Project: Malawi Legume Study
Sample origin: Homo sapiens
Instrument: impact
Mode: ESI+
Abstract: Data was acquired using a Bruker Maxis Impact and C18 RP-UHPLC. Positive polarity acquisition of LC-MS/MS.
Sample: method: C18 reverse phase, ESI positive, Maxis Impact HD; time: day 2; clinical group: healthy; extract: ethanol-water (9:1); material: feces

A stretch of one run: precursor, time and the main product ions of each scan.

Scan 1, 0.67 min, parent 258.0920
m/z	RelativeIntensity
92.0489	76
103.0876	143
108.0436	213
132.1060	73
156.0119	959
157.0140	139
214.0650	77
242.1546	118
243.1345	128
258.0930	999

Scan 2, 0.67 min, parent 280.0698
m/z	RelativeIntensity
104.0553	614
116.0718	291
130.0483	229
133.0330	430
136.0781	506
150.0573	999
152.0519	194
168.0710	180
236.0494	330
280.0718	402

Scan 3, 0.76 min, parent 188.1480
m/z	RelativeIntensity
81.0736	81
86.0948	443
114.0933	81
128.1073	460
129.1068	109
131.1168	119
145.1338	999
167.0586	109
170.1574	131
181.9487	152

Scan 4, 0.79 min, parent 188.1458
m/z	RelativeIntensity
86.0966	289
103.1214	143
127.0412	143
128.1071	785
136.9554	131
145.1336	999
146.1367	218
163.0267	147
170.0627	353
181.9510	337

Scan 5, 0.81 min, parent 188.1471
m/z	RelativeIntensity
84.9613	84
86.0972	401
128.1065	266
129.1111	100
145.1337	999
146.1395	65
153.1273	61
169.1340	98
170.1599	80
180.0185	68

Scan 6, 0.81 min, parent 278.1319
m/z	RelativeIntensity
104.0557	151
123.0643	390
130.0511	186
150.0594	875
177.0103	121
216.0716	159
219.0905	154
233.1016	127
261.0988	999
262.1069	287

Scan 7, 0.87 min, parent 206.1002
m/z	RelativeIntensity
143.0760	80
144.0798	170
146.0582	177
147.0633	80
178.0516	52
181.0165	58
188.0697	999
189.0736	191
194.0492	49
198.1063	54

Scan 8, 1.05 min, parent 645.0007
m/z	RelativeIntensity
213.1305	836
286.9217	627
406.9151	604
423.8747	929
475.9044	859
476.1953	697
491.1186	999
513.9725	790
617.9698	604
641.0099	813

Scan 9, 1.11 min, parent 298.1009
m/z	RelativeIntensity
86.0974	82
136.0611	999
198.0188	96
216.0191	128
231.0558	79
233.2476	128
253.2593	79
255.0436	76
273.9415	99
293.9485	76

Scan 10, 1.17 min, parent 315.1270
m/z	RelativeIntensity
105.0342	75
119.9733	94
132.9239	75
133.1025	82
147.1158	69
149.0606	999
151.0648	85
155.1094	82
244.8972	69
312.0277	94

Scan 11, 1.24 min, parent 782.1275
m/z	RelativeIntensity
144.0805	321
161.1092	999
162.1146	138
537.7573	104
561.0753	104
622.0181	169
644.0045	149
650.4320	135
683.3234	128
711.3660	104

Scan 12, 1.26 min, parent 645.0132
m/z	RelativeIntensity
195.0490	279
311.9655	348
361.8949	383
416.9312	372
421.4180	372
454.9445	290
460.4503	372
495.3280	476
509.4933	395
645.0203	999

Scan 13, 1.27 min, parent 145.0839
m/z	RelativeIntensity
84.9475	347
86.0960	463
99.0419	420
116.0503	333
117.0724	391
122.0219	999
127.0383	825
129.0612	463
131.0294	434
145.0811	666

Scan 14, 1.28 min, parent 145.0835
m/z	RelativeIntensity
84.9634	184
99.0473	416
100.0257	304
111.0189	248
118.9647	176
122.0162	232
127.0370	200
133.9725	280
143.0588	208
145.0841	999

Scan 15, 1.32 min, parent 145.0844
m/z	RelativeIntensity
84.9441	237
84.9572	237
102.9721	268
116.9905	278
119.0189	278
122.0196	443
127.0383	999
131.0087	350
143.0004	319
143.0576	268

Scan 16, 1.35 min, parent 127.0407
m/z	RelativeIntensity
81.0313	60
81.0689	57
83.0123	67
84.9588	585
102.9693	54
120.9661	65
127.0396	999

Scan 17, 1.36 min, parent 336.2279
m/z	RelativeIntensity
143.0017	83
171.1201	83
188.1817	78
206.1192	421
268.9663	78
291.9679	76
297.1346	102
331.2142	133
334.2193	112
336.2309	999

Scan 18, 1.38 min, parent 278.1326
m/z	RelativeIntensity
104.0534	82
123.0711	116
216.0972	106
219.0923	215
233.1039	215
261.0995	999
261.1848	94
262.1056	539
273.8998	87
278.1347	611

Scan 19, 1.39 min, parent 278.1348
m/z	RelativeIntensity
84.0432	134
123.0673	202
133.0308	129
150.0577	164
226.8220	126
244.0947	134
245.1022	167
261.0996	999
262.1000	554
278.1362	589

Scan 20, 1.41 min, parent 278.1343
m/z	RelativeIntensity
150.0557	98
213.9218	82
219.0868	153
232.0974	83
245.0352	118
245.0996	85
255.0169	87
261.0997	999
262.1073	397
278.1324	162

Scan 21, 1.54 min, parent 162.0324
m/z	RelativeIntensity
105.0338	129
110.9744	232
116.0459	277
116.9803	168
120.0270	161
134.0609	438
144.0441	664
145.0474	200
162.0314	999

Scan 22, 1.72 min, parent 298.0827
m/z	RelativeIntensity
86.0960	70
97.1051	76
101.0683	72
108.0486	137
134.0592	137
198.0230	999
199.0223	83
213.9716	79
256.0758	90
265.1699	104

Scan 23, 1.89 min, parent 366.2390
m/z	RelativeIntensity
84.0814	92
114.0845	77
137.0592	306
179.0732	81
236.1310	405
239.0302	68
253.1599	103
339.2119	92
349.1789	79
366.2418	999

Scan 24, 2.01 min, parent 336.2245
m/z	RelativeIntensity
110.0719	369
141.1051	381
144.0851	393
158.1386	345
195.9608	345
202.0778	559
206.1165	999
219.0142	321
300.8683	333
319.2070	630

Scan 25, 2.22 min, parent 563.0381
m/z	RelativeIntensity
156.0057	52
245.9409	51
271.0313	74
293.0137	999
294.0161	175
311.0257	110
384.9060	65
479.1228	51
483.2537	57
501.1286	57

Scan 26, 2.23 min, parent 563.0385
m/z	RelativeIntensity
291.1438	56
293.0143	999
294.0184	186
295.0089	108
311.0194	41
363.0088	42
513.6689	42

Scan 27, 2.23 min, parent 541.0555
m/z	RelativeIntensity
156.0130	510
271.0332	999
272.0332	170
273.0236	57
363.0147	42
370.7551	42

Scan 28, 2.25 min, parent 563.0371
m/z	RelativeIntensity
156.0107	112
271.0285	114
293.0133	999
294.0192	164
295.0089	51
311.0197	72
312.0267	69
412.0914	49
426.1964	61
561.1824	56

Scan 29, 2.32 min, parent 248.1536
m/z	RelativeIntensity
84.0800	232
113.0696	175
155.1199	406
197.0558	139
217.0527	141
225.0922	999
226.0592	136
229.2013	667
230.2088	170
248.1529	810

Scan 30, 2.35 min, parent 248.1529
m/z	RelativeIntensity
84.0825	68
112.1110	123
119.0485	110
120.0544	91
129.1406	124
155.1176	437
225.0916	993
226.0918	143
229.2012	290
248.1549	999

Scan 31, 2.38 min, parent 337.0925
m/z	RelativeIntensity
173.1324	999
177.0165	590
229.0741	313
229.9564	313
235.0738	385
244.1327	469
246.1646	337
297.1861	421
314.1479	385
331.2236	373

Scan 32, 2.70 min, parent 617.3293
m/z	RelativeIntensity
245.9352	615
246.9232	345
316.1681	445
331.9543	466
351.9621	363
393.9732	622
475.9934	570
477.9909	450
540.0043	753
617.3276	999

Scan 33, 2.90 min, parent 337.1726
m/z	RelativeIntensity
122.0613	251
153.0980	212
164.0706	743
165.0748	522
182.0842	999
212.9125	167
253.1463	158
257.1299	197
299.0441	162
337.1729	482

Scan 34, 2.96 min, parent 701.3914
m/z	RelativeIntensity
275.1295	44
276.1676	43
367.9398	47
451.3728	47
585.0835	46
595.7383	44
602.3757	53
644.0038	138
692.8386	43
701.3857	999

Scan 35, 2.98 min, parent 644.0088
m/z	RelativeIntensity
205.0395	113
253.2412	107
394.1205	110
466.1441	101
474.7197	101
541.6085	116
542.8840	137
598.3021	122
641.3331	168
644.0143	999

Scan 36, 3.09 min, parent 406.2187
m/z	RelativeIntensity
210.1146	123
246.0457	91
263.0688	154
266.9819	91
290.9681	91
359.9064	100
395.2355	117
403.7073	191
404.2170	106
406.2159	999

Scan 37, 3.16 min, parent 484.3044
m/z	RelativeIntensity
118.0885	90
119.0844	87
149.0606	78
299.1363	83
372.9995	80
398.8882	92
431.3266	87
441.1521	80
456.0031	99
484.3024	999

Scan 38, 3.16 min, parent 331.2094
m/z	RelativeIntensity
149.0592	250
174.0529	98
221.0203	91
258.0628	124
265.1099	122
273.0768	107
288.9349	131
291.1630	88
329.2105	93
331.2091	999

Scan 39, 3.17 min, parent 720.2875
m/z	RelativeIntensity
180.1022	789
181.1051	55
301.0570	62
303.1712	999
304.1715	241
305.1805	71
592.2944	54
595.2114	55
617.6437	52
720.2828	72

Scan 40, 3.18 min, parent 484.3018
m/z	RelativeIntensity
85.0275	84
86.0938	101
110.0729	81
263.0422	97
279.1115	84
360.3716	88
450.2440	88
458.2272	139
458.7333	86
484.2994	999

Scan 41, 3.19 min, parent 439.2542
m/z	RelativeIntensity
89.0583	999
133.0856	438
144.0764	637
177.1119	534
188.1036	257
232.1328	253
254.1408	260
378.0960	513
420.1447	450
437.1715	839

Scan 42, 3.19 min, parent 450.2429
m/z	RelativeIntensity
152.0612	101
232.1295	98
274.9576	98
327.0550	75
331.0532	79
372.1408	81
382.9381	73
419.1256	86
447.7340	152
450.2413	999

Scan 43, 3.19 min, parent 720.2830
m/z	RelativeIntensity
124.0733	58
180.1021	819
301.1505	109
302.0918	54
302.1590	55
303.1705	999
304.1737	206
371.9973	51
456.0113	74
642.1960	57

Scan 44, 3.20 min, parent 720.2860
m/z	RelativeIntensity
180.1018	617
181.1030	75
301.1528	77
302.1583	44
303.1700	999
304.1729	215
305.1776	58

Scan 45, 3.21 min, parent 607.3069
m/z	RelativeIntensity
219.0677	130
279.1387	139
290.0230	122
343.1638	460
344.1672	276
490.1167	148
537.1677	193
542.1666	125
589.2964	127
607.3140	999

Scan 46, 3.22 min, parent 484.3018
m/z	RelativeIntensity
95.0859	48
112.0844	51
156.0769	107
213.2177	60
233.9137	72
256.1849	52
262.9377	49
438.3044	142
460.2158	90
484.2983	999

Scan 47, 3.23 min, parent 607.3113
m/z	RelativeIntensity
177.0628	78
225.1374	110
321.3980	85
343.1658	999
344.1771	154
394.9242	78
466.2305	183
482.2284	105
508.3364	95
607.3062	858

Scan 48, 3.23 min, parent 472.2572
m/z	RelativeIntensity
133.0814	58
210.1206	72
211.1216	56
232.1342	41
255.1599	40
365.8685	41
448.1422	41
469.2453	74
469.7513	140
472.2555	999

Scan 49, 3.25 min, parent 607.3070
m/z	RelativeIntensity
323.7822	72
343.1633	999
343.9872	82
344.1653	180
345.1650	88
348.0677	80
465.2271	82
482.2384	94
484.0569	96
607.3145	495

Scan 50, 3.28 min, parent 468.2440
m/z	RelativeIntensity
156.0787	98
199.1213	104
270.1299	94
271.1536	98
285.1560	271
343.1578	130
344.1719	999
345.1784	244
466.2410	116
468.2509	993

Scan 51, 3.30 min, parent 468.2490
m/z	RelativeIntensity
211.1271	92
212.1257	150
221.1353	96
225.1348	97
271.1424	122
285.1613	411
343.1694	143
344.1692	823
345.1703	226
468.2471	999

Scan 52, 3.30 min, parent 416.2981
m/z	RelativeIntensity
149.1182	129
191.1914	122
237.1917	135
244.1161	103
331.2157	126
345.9960	100
355.2135	103
395.1683	129
414.2380	103
416.2996	999

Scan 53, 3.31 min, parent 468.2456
m/z	RelativeIntensity
211.1231	189
225.1404	147
285.1591	322
286.1637	79
343.1660	280
344.1720	881
345.1374	123
345.1802	211
466.2942	83
468.2503	999

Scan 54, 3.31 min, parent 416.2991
m/z	RelativeIntensity
93.0734	80
143.1072	88
145.0775	85
159.0940	83
276.8745	83
374.8468	90
379.1181	93
401.1453	116
414.2888	101
416.2979	999

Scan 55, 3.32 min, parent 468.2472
m/z	RelativeIntensity
211.1235	125
224.1392	55
270.1354	106
285.1567	237
286.1604	86
343.1679	91
344.1134	68
344.1704	888
345.1790	181
468.2479	999

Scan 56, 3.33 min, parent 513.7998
m/z	RelativeIntensity
122.9455	772
188.1083	772
242.9041	818
254.1401	863
276.0232	795
410.2347	840
417.6613	863
420.0213	840
439.1131	999
489.9972	954

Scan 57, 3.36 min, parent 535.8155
m/z	RelativeIntensity
89.0564	844
133.0860	947
177.1122	586
210.1127	362
473.6879	422
527.3007	999
527.7928	422
527.8198	353
527.8536	336
528.7857	457

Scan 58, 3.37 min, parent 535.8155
m/z	RelativeIntensity
89.0606	737
122.0644	606
243.1520	884
251.1560	655
271.0103	803
373.0870	688
473.1793	589
485.2856	655
527.3035	900
535.8185	999

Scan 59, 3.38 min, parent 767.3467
m/z	RelativeIntensity
385.1828	112
501.1869	106
519.0726	80
519.1953	999
520.1959	411
521.2021	91
557.6007	64
642.2661	67
765.3193	68
767.3422	959

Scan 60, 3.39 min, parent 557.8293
m/z	RelativeIntensity
89.0576	933
90.0671	443
122.0748	405
133.0854	999
177.1604	339
357.1352	349
504.2485	443
515.1589	405
546.8347	368
549.8166	669

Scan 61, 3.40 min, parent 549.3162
m/z	RelativeIntensity
89.0581	539
90.0632	130
133.0845	999
144.0796	144
177.1121	174
221.1351	139
232.1303	300
254.1389	207
276.1543	130
506.4975	128

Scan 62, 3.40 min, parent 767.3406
m/z	RelativeIntensity
343.1646	281
384.1717	55
385.1752	73
519.1926	999
520.1964	216
642.2801	53
643.2827	141
644.2698	80
764.4946	57
767.3417	661

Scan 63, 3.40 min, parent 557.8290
m/z	RelativeIntensity
120.0828	333
133.0875	579
159.0966	349
166.0907	500
177.1068	547
229.1537	325
298.1658	341
325.6529	317
373.2375	325
549.3078	999

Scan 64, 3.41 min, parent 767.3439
m/z	RelativeIntensity
343.1580	85
344.1689	73
385.1780	115
501.1853	69
519.1951	999
520.1974	229
521.2020	64
642.2775	96
765.3260	108
767.3439	906

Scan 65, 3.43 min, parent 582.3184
m/z	RelativeIntensity
133.0850	59
177.1124	72
210.1165	31
571.3273	82
572.8343	28
579.3186	110
579.8246	56
579.8405	64
580.3353	69
582.3195	999

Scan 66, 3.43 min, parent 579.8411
m/z	RelativeIntensity
92.0487	396
133.0850	999
180.0972	414
204.0958	378
233.0762	387
276.1783	441
475.1795	414
564.9299	441
571.3292	990
571.8396	630

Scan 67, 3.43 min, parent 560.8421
m/z	RelativeIntensity
80.0578	358
89.0575	573
102.0673	225
124.0804	286
133.0847	999
155.0988	280
177.1122	620
199.1226	290
221.1393	317
287.1699	228

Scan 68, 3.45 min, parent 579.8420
m/z	RelativeIntensity
133.0853	999
144.0733	425
177.1074	599
183.1662	425
232.1263	799
390.0782	437
399.1799	462
407.0336	437
540.2332	500
571.3331	762

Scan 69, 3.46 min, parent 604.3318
m/z	RelativeIntensity
89.0573	33
359.1555	26
452.7091	32
502.2814	26
593.3435	47
593.8389	51
601.3076	43
601.8566	170
602.3510	106
604.3335	999

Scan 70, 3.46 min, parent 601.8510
m/z	RelativeIntensity
89.0592	529
177.1108	303
180.1053	285
239.1515	291
328.1992	297
452.6928	256
490.8143	256
593.3414	274
594.8355	285
601.8444	999

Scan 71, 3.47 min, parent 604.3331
m/z	RelativeIntensity
89.0584	74
133.0847	110
144.0752	41
254.1442	70
276.1503	44
593.8512	63
601.3292	103
601.8535	121
602.3489	71
604.3323	999

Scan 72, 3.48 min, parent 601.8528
m/z	RelativeIntensity
89.0571	771
133.0850	999
165.0925	542
265.1646	742
337.2001	799
347.1263	457
462.0938	542
516.0029	471
572.6371	557
590.8893	542

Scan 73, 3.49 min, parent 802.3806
m/z	RelativeIntensity
159.0899	138
246.1430	362
256.1448	239
284.1422	169
332.1087	103
412.1923	155
529.2668	416
530.2797	117
685.2951	171
802.3758	999

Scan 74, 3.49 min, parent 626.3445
m/z	RelativeIntensity
89.0594	57
264.9285	46
393.9646	52
540.9960	58
559.0206	71
623.0199	649
623.3409	84
623.8646	114
624.0270	222
626.3452	999

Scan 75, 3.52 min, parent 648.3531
m/z	RelativeIntensity
144.0766	67
185.1608	56
288.1053	45
337.1086	46
435.3605	45
507.7459	47
637.3742	57
638.8969	87
645.8758	172
648.3585	999

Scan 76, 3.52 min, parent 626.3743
m/z	RelativeIntensity
89.0608	119
133.0828	69
155.0969	109
177.1115	105
221.1376	97
622.0128	69
623.0234	999
624.0308	396
624.3694	84
626.3836	70

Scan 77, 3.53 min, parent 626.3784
m/z	RelativeIntensity
89.0576	171
133.0840	466
177.1094	167
199.1223	187
221.1408	122
243.1533	121
541.0105	81
622.0226	79
623.0283	999
624.0280	373

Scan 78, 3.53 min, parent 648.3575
m/z	RelativeIntensity
133.0839	67
157.0852	62
337.1062	155
394.8072	56
411.6967	56
631.2629	55
637.8729	60
645.8564	122
646.3772	107
648.3630	999

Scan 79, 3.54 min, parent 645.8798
m/z	RelativeIntensity
89.0585	391
177.1097	629
199.1321	286
232.1234	251
337.1047	328
542.3085	384
637.3633	440
638.3736	280
644.0084	824
645.8804	999

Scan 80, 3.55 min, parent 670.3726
m/z	RelativeIntensity
89.0543	62
133.0858	100
317.1171	43
455.9774	50
622.0211	65
659.3751	51
667.8430	72
667.8903	146
668.3857	97
670.3710	999

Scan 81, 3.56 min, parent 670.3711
m/z	RelativeIntensity
133.0847	181
188.1022	88
286.9181	105
381.0177	95
418.1098	84
622.0175	101
659.3712	92
667.8754	260
668.3838	159
670.3705	999

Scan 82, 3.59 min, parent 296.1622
m/z	RelativeIntensity
124.0742	857
125.0814	641
136.0736	236
180.1039	290
210.1133	151
225.1382	367
283.1428	242
285.1608	201
286.1059	136
296.1590	999

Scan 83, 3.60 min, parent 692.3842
m/z	RelativeIntensity
133.0830	294
136.9225	87
210.1352	79
280.1331	106
398.2102	91
576.4831	77
629.2463	118
689.8935	166
690.3979	209
692.3799	999

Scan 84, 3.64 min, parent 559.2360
m/z	RelativeIntensity
124.0739	55
180.1006	805
181.1031	94
256.0744	47
301.1540	64
303.1678	999
304.1705	207

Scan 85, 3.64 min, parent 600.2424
m/z	RelativeIntensity
124.0760	135
180.1010	999
181.1058	124
291.0303	48
301.1557	76
303.1683	945
304.1678	188
324.9171	54
344.0250	44
393.2728	45

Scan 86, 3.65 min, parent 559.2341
m/z	RelativeIntensity
124.0764	66
180.1004	638
181.1051	55
303.1668	999
304.1726	144

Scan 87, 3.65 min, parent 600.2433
m/z	RelativeIntensity
124.0732	139
138.0903	55
180.1007	999
181.1041	84
301.1490	138
303.1700	892
304.1727	108

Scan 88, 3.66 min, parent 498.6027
m/z	RelativeIntensity
89.0580	909
133.0855	700
144.0763	321
155.0810	287
166.0897	518
177.1121	414
221.1358	225
496.5973	433
496.9305	388
498.5996	999

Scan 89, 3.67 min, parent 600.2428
m/z	RelativeIntensity
124.0749	113
180.1007	793
181.1034	108
301.1543	89
303.1678	999
304.1711	178

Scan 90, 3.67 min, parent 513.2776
m/z	RelativeIntensity
89.0583	278
133.0857	309
166.0939	125
177.1153	186
210.1145	173
309.1620	160
497.2768	162
511.2784	589
511.6125	158
513.2799	999

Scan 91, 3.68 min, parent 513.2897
m/z	RelativeIntensity
89.0587	763
133.0866	999
155.1015	310
166.0886	212
177.1111	483
178.1170	168
188.1014	179
277.0929	174
511.2699	576
511.5995	318

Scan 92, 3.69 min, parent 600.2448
m/z	RelativeIntensity
120.0786	74
124.0749	134
180.1017	999
299.1389	61
303.1679	869
304.1698	211
466.3815	84
475.1353	78
478.2745	61
598.2168	78

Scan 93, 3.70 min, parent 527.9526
m/z	RelativeIntensity
89.0602	157
133.0845	123
144.0770	83
188.1008	77
210.1161	94
221.1279	49
353.1916	49
525.9504	284
526.2809	221
527.9526	999

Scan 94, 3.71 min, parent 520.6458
m/z	RelativeIntensity
87.0414	290
89.0584	954
102.0665	467
124.0819	544
133.0850	844
146.0926	269
155.0983	411
177.1104	999
199.1229	169
221.1382	271

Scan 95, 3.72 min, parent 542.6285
m/z	RelativeIntensity
89.0571	95
133.0853	185
166.0898	167
188.1015	82
240.1092	82
251.0783	83
535.3068	118
540.6216	392
540.9548	367
542.6277	999

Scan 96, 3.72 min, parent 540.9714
m/z	RelativeIntensity
89.0595	431
133.0868	477
164.1016	329
166.0880	385
177.1100	933
189.0421	335
210.1219	608
250.8076	370
276.1541	335
540.9673	999

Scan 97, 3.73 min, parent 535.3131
m/z	RelativeIntensity
87.0435	225
89.0579	865
102.0679	271
124.0796	212
133.0837	999
146.0934	370
155.0983	466
168.1061	206
177.1114	621
221.1383	201

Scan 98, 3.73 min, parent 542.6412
m/z	RelativeIntensity
89.0574	999
124.0809	300
133.0847	996
146.0924	393
166.0883	610
177.1085	699
188.1026	583
221.1398	643
265.1442	327
540.6198	756

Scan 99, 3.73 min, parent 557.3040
m/z	RelativeIntensity
133.0838	188
166.0883	174
177.1164	108
180.0998	298
210.1165	112
303.1721	143
548.2828	96
555.3013	248
555.6380	389
557.3047	999

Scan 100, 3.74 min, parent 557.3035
m/z	RelativeIntensity
89.0611	306
124.0789	260
133.0839	355
177.1091	152
188.1023	342
210.1162	293
303.1634	211
555.3026	617
555.6291	401
557.3002	999
